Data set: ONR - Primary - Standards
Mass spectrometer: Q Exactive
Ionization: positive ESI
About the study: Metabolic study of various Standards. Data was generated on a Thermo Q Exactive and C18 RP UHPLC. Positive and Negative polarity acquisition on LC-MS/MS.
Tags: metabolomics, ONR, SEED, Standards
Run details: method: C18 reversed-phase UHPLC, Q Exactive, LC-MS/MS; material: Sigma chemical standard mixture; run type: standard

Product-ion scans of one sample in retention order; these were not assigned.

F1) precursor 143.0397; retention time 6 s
peak_list = [(120.0237, 100), (102.9703, 9), (102.0130, 8), (97.0077, 25), (84.9598, 47), (78.9972, 7), (60.9869, 3)]

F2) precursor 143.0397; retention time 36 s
peak_list = [(143.0397, 3), (120.9808, 2), (120.0237, 100), (102.9704, 6), (102.0131, 7), (97.0077, 24), (84.9599, 32), (78.9973, 6)]

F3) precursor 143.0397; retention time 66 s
peak_list = [(143.0398, 2), (120.0237, 100), (102.9703, 7), (102.0130, 6), (97.0077, 25), (84.9598, 42), (78.9972, 5), (60.9869, 2)]

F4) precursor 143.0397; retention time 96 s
peak_list = [(143.0394, 3), (120.9808, 2), (120.0236, 100), (102.9703, 8), (102.0131, 10), (97.0077, 26), (84.9598, 40), (78.9972, 6), (60.9868, 3)]

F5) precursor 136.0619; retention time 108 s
peak_list = [(136.0620, 100), (63.0634, 2), (55.9351, 2)]

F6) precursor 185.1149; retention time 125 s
peak_list = [(185.1151, 34), (162.0078, 4), (143.9973, 18), (125.9862, 3), (120.9808, 3), (102.9703, 17), (84.9599, 100)]

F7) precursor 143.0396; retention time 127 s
peak_list = [(120.0237, 100), (102.9702, 4), (102.0130, 8), (97.0077, 25), (84.9598, 25), (79.0181, 2), (78.9972, 6), (60.9869, 3), (60.9581, 3)]

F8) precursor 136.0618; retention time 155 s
peak_list = [(136.0618, 100), (91.0543, 3)]

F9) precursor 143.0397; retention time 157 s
peak_list = [(120.0237, 100), (102.9702, 4), (102.0129, 8), (97.0077, 25), (88.0232, 5), (84.9598, 18), (79.0180, 9), (78.9972, 6), (60.9869, 3), (60.9582, 4)]

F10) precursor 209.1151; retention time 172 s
peak_list = [(209.1150, 40), (186.9654, 12), (149.1340, 3), (149.0597, 12), (143.9969, 20), (125.9861, 6), (120.9812, 3), (110.9202, 3), (102.9702, 15), (86.9692, 3), (85.9633, 5), (84.9599, 100), (52.9354, 2)]

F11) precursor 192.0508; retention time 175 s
peak_list = [(171.0318, 9), (170.0347, 11), (169.0521, 23), (169.0347, 100), (168.0558, 19), (167.0556, 4), (153.0208, 2), (152.0239, 3), (151.0419, 9), (151.0241, 25), (150.0448, 6)]

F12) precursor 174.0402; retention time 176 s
peak_list = [(169.0349, 100), (168.9846, 11), (151.9373, 9), (151.0247, 10), (150.0148, 62), (132.0804, 17), (132.0033, 8), (131.9737, 8), (124.9430, 9), (122.0193, 44), (99.0034, 12), (95.9901, 7), (92.9502, 7), (54.9943, 7)]

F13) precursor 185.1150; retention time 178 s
peak_list = [(185.1149, 58), (162.0074, 11), (143.9969, 9), (125.9860, 4), (125.8706, 2), (102.9702, 19), (97.9913, 2), (84.9599, 100), (60.9581, 4)]

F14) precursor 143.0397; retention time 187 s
peak_list = [(143.0397, 3), (120.0237, 100), (102.9705, 3), (102.0130, 7), (97.0077, 27), (88.0232, 5), (84.9598, 15), (79.0181, 12), (78.9972, 6), (70.0128, 2), (60.9869, 3), (60.9581, 5)]

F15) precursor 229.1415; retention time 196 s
peak_list = [(229.1413, 100), (66.0269, 6), (66.0093, 5), (65.8999, 6)]

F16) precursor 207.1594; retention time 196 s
peak_list = [(162.0077, 3), (143.9970, 22), (125.9863, 16), (120.9808, 3), (102.9703, 15), (84.9598, 100)]

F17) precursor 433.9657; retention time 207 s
peak_list = [(388.9630, 8), (387.9602, 100), (374.9284, 12), (290.0341, 20), (261.0552, 35), (234.0435, 9), (233.0375, 9), (225.0789, 5), (220.0291, 3), (199.0758, 5), (141.0105, 2), (109.0283, 4), (94.0415, 5)]

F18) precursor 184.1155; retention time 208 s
peak_list = [(162.0074, 11), (161.0995, 19), (143.9969, 13), (120.9641, 4), (119.9947, 11), (116.0019, 3), (102.9701, 17), (101.9842, 11), (101.9502, 5), (95.0159, 31), (93.0366, 12), (84.9599, 100), (81.0701, 19), (79.0212, 17), (77.0056, 4), (75.0263, 4), (61.0109, 7), (60.9582, 50)]

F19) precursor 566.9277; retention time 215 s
peak_list = [(525.9013, 11), (480.8989, 9), (479.8956, 100), (466.8647, 7), (381.9700, 45), (352.9912, 41), (336.9716, 6), (325.9790, 8), (324.9720, 19), (237.0548, 7), (226.0865, 8), (210.0675, 7), (209.0596, 7), (199.0755, 18), (197.0598, 6), (185.0597, 6), (181.0649, 12), (94.0414, 6)]

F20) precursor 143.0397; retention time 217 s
peak_list = [(143.0398, 2), (120.0237, 100), (102.0131, 8), (97.0077, 23), (88.0232, 3), (84.9599, 13), (79.0182, 8), (78.9973, 6), (60.9582, 7)]

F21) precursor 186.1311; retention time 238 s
peak_list = [(163.1148, 100), (95.0158, 33), (93.0366, 74), (88.0216, 88), (84.9597, 100), (79.0214, 68), (61.0109, 39)]

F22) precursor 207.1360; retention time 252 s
peak_list = [(162.0078, 3), (143.9970, 32), (125.9864, 20), (120.9808, 5), (102.9703, 17), (84.9599, 100)]

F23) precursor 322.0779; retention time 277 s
peak_list = [(300.0617, 17), (299.0611, 100), (283.0299, 17), (281.0523, 11)]

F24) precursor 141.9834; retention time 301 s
peak_list = [(120.0236, 100), (118.9674, 50), (113.9639, 3), (102.0130, 5), (100.9568, 3), (97.0076, 20), (88.0231, 13), (79.0181, 25), (78.9973, 3), (75.1000, 6), (72.9374, 7), (70.0129, 3), (60.9581, 21), (59.9306, 11), (58.9610, 5), (56.9653, 3)]

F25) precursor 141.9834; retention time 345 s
peak_list = [(120.0236, 38), (118.9674, 42), (102.0128, 2), (97.0078, 7), (88.0232, 56), (79.0181, 100), (75.1002, 4), (72.9373, 7), (70.0129, 21), (60.9581, 14), (60.0449, 4), (59.9307, 8), (58.9612, 4), (56.9653, 11)]

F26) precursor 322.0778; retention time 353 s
peak_list = [(300.0622, 14), (299.0615, 100), (283.0301, 14), (281.0506, 10), (266.9986, 4)]

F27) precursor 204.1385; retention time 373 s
peak_list = [(204.1387, 75), (154.9901, 8), (131.9744, 43), (113.9637, 100), (112.9666, 3), (97.9917, 2), (72.9375, 8), (56.9652, 3)]

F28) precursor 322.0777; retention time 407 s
peak_list = [(300.0623, 11), (299.0615, 100), (283.0298, 14), (281.0503, 12)]

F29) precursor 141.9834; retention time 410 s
peak_list = [(120.0237, 7), (118.9675, 27), (88.0233, 44), (79.0181, 100), (75.1000, 3), (70.0129, 17), (60.9582, 5), (59.9307, 4), (56.9654, 7)]

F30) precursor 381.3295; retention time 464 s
peak_list = [(381.3317, 100), (363.3174, 12), (347.2887, 9), (145.0430, 9), (129.0479, 17), (101.8796, 7)]

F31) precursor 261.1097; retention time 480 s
peak_list = [(261.1082, 100), (246.6371, 23), (210.2917, 22), (200.5361, 20), (155.7395, 23), (133.8638, 21), (93.2561, 19), (64.6911, 20), (54.1721, 16)]

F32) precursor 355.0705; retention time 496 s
peak_list = [(355.0696, 33), (331.3029, 10), (313.2919, 7), (285.0094, 53), (268.9787, 11), (131.0887, 21), (117.0730, 17), (107.0525, 3), (95.0159, 26), (93.0367, 15), (91.0574, 100), (79.0212, 17), (77.0057, 4), (75.0264, 12), (73.0471, 38), (71.0859, 4), (62.9900, 4), (61.0109, 12)]

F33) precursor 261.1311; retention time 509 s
peak_list = [(261.1309, 100), (217.5791, 5), (121.6055, 6), (73.3485, 4), (60.6203, 4), (57.3667, 4), (57.0705, 5)]

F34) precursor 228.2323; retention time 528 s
peak_list = [(228.2326, 100), (145.1258, 5), (79.0628, 6), (73.8842, 7), (63.0698, 5)]

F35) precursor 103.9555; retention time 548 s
peak_list = [(75.9165, 3), (64.9340, 3), (62.9295, 100), (61.0400, 26), (60.0812, 4), (60.0449, 5), (58.0656, 47), (50.9440, 3)]

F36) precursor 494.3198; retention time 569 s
peak_list = [(433.7597, 7), (421.2314, 30), (365.1678, 100), (309.1040, 66), (253.0426, 88), (57.0703, 26)]

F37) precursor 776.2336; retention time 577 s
peak_list = [(429.0883, 21), (373.0814, 10), (371.0998, 19), (359.0292, 44), (356.0715, 11), (355.0702, 87), (303.0202, 5), (299.0617, 81), (299.0306, 5), (285.0093, 54), (281.0519, 10), (239.0945, 5), (225.0428, 24), (223.0639, 33), (167.0554, 38), (149.0451, 11), (91.0574, 100), (73.0471, 28)]

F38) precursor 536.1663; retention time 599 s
peak_list = [(415.0379, 10), (359.0287, 8), (345.9779, 2), (344.9771, 12), (300.0622, 12), (299.0616, 100), (283.0304, 5), (281.0509, 11), (239.0953, 10), (225.0432, 6), (223.0637, 5), (221.0844, 2), (167.0557, 46), (149.0451, 18), (91.0575, 23), (73.0471, 12)]
